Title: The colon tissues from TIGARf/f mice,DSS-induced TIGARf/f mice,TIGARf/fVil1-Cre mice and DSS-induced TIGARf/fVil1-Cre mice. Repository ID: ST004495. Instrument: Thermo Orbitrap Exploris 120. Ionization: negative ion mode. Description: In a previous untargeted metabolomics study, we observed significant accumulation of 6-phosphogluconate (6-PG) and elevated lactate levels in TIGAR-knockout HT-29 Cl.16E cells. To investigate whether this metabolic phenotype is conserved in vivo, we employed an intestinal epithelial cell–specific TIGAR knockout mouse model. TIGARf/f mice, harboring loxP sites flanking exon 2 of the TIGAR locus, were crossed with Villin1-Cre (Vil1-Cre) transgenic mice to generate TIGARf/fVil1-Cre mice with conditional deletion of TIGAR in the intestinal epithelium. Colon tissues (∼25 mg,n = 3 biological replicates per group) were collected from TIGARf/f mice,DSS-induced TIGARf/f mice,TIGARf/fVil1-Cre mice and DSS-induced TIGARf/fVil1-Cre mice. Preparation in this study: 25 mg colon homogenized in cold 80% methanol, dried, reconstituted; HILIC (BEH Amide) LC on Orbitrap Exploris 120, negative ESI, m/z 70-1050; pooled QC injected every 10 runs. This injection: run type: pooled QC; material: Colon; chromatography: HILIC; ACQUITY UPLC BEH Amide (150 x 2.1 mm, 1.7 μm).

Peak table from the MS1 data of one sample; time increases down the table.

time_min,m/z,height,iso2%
2.72,802.559,1.6e5,-
2.73,184.062,2.4e5,-
2.73,819.549,4.4e5,-
2.73,228.161,2.8e5,-
2.73,792.528,2.3e5,-
2.73,746.513,2.0e5,-
2.73,794.536,1.5e5,-
2.74,817.579,8.4e5,-
2.74,85.004,1.0e6,-
2.74,791.518,1.9e5,-
2.75,89.024,9.6e5,-
2.75,113.024,1.3e6,-
2.75,788.545,6.3e5,-
2.76,85.004,1.3e6,-
2.76,799.561,2.8e5,-
2.76,793.535,2.4e5,-
2.76,722.513,1.7e5,-
2.76,122.976,7.4e5,-
2.77,445.114,1.6e5,-
2.77,141.067,2.2e5,-
2.78,790.560,8.0e5,-
2.78,71.014,8.4e5,-
2.79,225.951,1.2e6,-
2.79,85.004,1.1e6,-
2.79,789.548,3.0e5,-
2.79,202.062,2.2e5,-
2.79,89.024,1.1e6,-
2.79,244.073,1.0e6,-
2.80,240.925,4.4e5,-
2.81,220.920,2.8e5,-
2.81,177.040,4.4e5,-
2.83,71.014,1.1e6,-
2.83,122.976,8.1e5,-
2.83,762.530,2.6e5,-
2.83,131.035,6.5e5,-
2.83,175.953,2.2e5,-
2.83,205.062,1.9e5,-
2.83,215.014,1.7e5,-
2.84,242.920,1.9e5,-
2.85,170.046,3.3e5,-
2.86,71.014,1.1e6,-
2.86,112.999,1.1e6,-
2.86,149.046,3.9e5,-
2.86,268.098,1.5e5,-
2.87,179.964,2.9e5,-
2.87,119.947,6.5e5,-
2.88,174.992,5.7e5,-
2.88,213.017,5.0e5,-
2.88,409.273,2.4e5,-
2.88,483.091,2.0e5,-
2.88,214.904,1.9e5,-
2.89,117.019,2.2e5,-
2.89,71.014,1.1e6,-
2.89,231.978,4.8e5,-
2.89,572.312,3.9e5,-
2.89,243.916,1.9e5,-
2.90,112.986,8.3e5,-
2.90,219.956,6.4e5,-
2.90,266.915,4.5e5,-
2.90,199.910,3.4e5,-
2.91,208.936,5.4e5,-
2.91,201.907,3.2e5,-
2.91,214.963,1.7e5,-
2.91,513.356,3.8e5,-
2.91,224.958,1.5e5,-
2.92,206.939,8.4e5,-
2.92,202.987,3.3e5,-
2.92,268.911,1.8e5,-
2.92,200.945,1.8e5,-
2.92,215.902,1.6e5,-
2.93,374.992,5.0e5,-
2.93,569.333,3.3e5,-
2.93,101.024,2.1e5,-
2.93,393.291,1.5e5,-
2.94,476.261,2.0e5,-
2.95,89.024,1.2e6,-
2.95,112.986,8.4e5,-
2.95,473.288,6.1e5,-
2.95,218.922,5.0e5,-
2.95,427.262,3.3e5,33
2.95,392.964,2.5e5,-
2.95,383.983,1.7e5,-
2.95,890.590,3.2e5,-
2.95,239.946,2.2e5,-
2.95,487.270,1.5e5,-
2.96,184.010,7.6e5,-
2.96,237.950,5.0e5,-
2.96,888.576,3.2e5,-
2.96,181.961,1.5e5,-
2.96,253.145,3.9e5,-
2.96,449.243,1.7e5,-
2.97,132.868,5.8e5,-
2.97,892.606,2.3e5,29
2.97,119.947,6.3e5,-
2.98,163.040,3.5e5,-
2.99,85.004,1.2e6,-
2.99,866.590,1.1e6,-
2.99,868.605,5.0e5,-
2.99,847.559,2.8e5,-
2.99,869.564,2.3e5,-
2.99,849.575,2.0e5,-
2.99,209.155,4.1e5,-
3.00,867.549,3.9e5,-
3.00,946.579,1.9e5,-
3.00,948.593,1.5e5,-
3.00,91.055,3.2e5,-
3.00,862.561,2.1e5,-
3.00,840.530,1.9e5,-
3.00,848.564,1.6e5,-
3.01,402.179,1.8e5,-
3.01,451.328,4.9e5,-
3.01,368.241,2.9e5,-
3.02,190.986,3.0e5,-
3.02,144.032,1.6e5,-
3.02,112.986,8.5e5,-
3.02,160.041,6.3e5,-
3.02,841.534,2.3e5,-
3.03,816.530,5.4e5,-
3.03,823.561,4.9e5,-
3.03,922.579,4.8e5,-
3.03,219.007,2.7e5,-
3.03,869.610,2.5e5,-
3.03,194.878,2.2e5,-
3.03,838.560,8.9e5,-
3.03,843.549,8.5e5,-
3.03,565.322,1.9e5,-
3.03,93.398,1.5e5,-
3.04,898.534,1.7e5,-
3.04,148.040,1.7e5,-
3.04,218.999,1.6e5,-
3.04,149.987,1.6e5,-
3.04,203.905,1.5e5,-
3.05,218.006,1.2e6,-
3.05,116.929,1.2e6,-
3.05,203.023,5.3e5,-
3.05,86.025,4.0e5,-
3.05,238.969,3.9e5,-
3.05,826.559,2.1e5,-
3.06,85.004,1.2e6,-
3.06,158.061,1.6e5,-
3.06,119.947,7.4e5,-
3.06,176.998,1.7e5,-
3.07,393.962,3.4e5,-
3.07,216.925,5.3e5,-
3.08,211.929,7.1e5,-
3.08,220.996,4.3e5,-
3.08,825.576,2.4e5,-
3.08,924.593,2.2e5,24
3.09,812.545,4.6e5,-
3.09,845.564,4.0e5,23
3.09,164.839,1.6e5,-
3.09,818.538,2.5e5,-
3.09,213.926,2.5e5,-
3.09,287.045,1.5e5,-
3.10,112.986,7.4e5,-
3.10,212.927,3.2e5,-
3.10,180.016,2.4e5,-
3.10,211.059,1.8e5,-
3.10,112.040,1.7e5,-
3.11,814.560,1.1e6,-
3.11,817.534,3.1e5,-
3.11,794.536,2.0e5,-
3.11,790.515,1.8e5,-
3.11,192.881,1.7e5,-
3.12,898.579,2.8e5,-
3.12,301.981,2.7e5,-
3.12,309.069,2.0e5,-
3.12,214.033,2.0e5,-
3.12,310.966,1.9e5,-
3.12,896.563,1.7e5,-
3.12,415.114,1.5e5,-
3.12,819.550,5.6e5,27
3.12,799.560,2.9e5,26
3.13,112.986,7.8e5,-
3.13,792.530,2.9e5,-
3.13,748.527,2.1e5,-
3.13,819.594,1.9e5,-
3.14,283.029,2.8e5,-
3.14,213.906,2.2e5,-
3.15,85.004,9.5e5,-
3.15,746.513,2.6e5,-
3.16,790.560,8.3e5,14
3.16,202.026,4.0e5,-
3.16,194.956,3.1e5,-
3.16,791.518,1.6e5,-
3.16,788.545,5.8e5,-
3.16,793.535,2.9e5,-
3.16,159.103,2.3e5,-
3.16,193.854,1.5e5,-
3.17,85.004,1.0e6,-
3.17,722.513,2.8e5,-
3.17,192.959,9.0e5,-
3.17,210.931,4.8e5,-
3.17,204.000,2.7e5,-
3.18,359.014,2.2e5,-
3.19,121.030,1.2e6,-
3.19,176.981,2.1e5,-
3.19,203.033,1.5e5,-
3.20,149.024,2.6e5,-
3.21,89.024,7.3e5,-
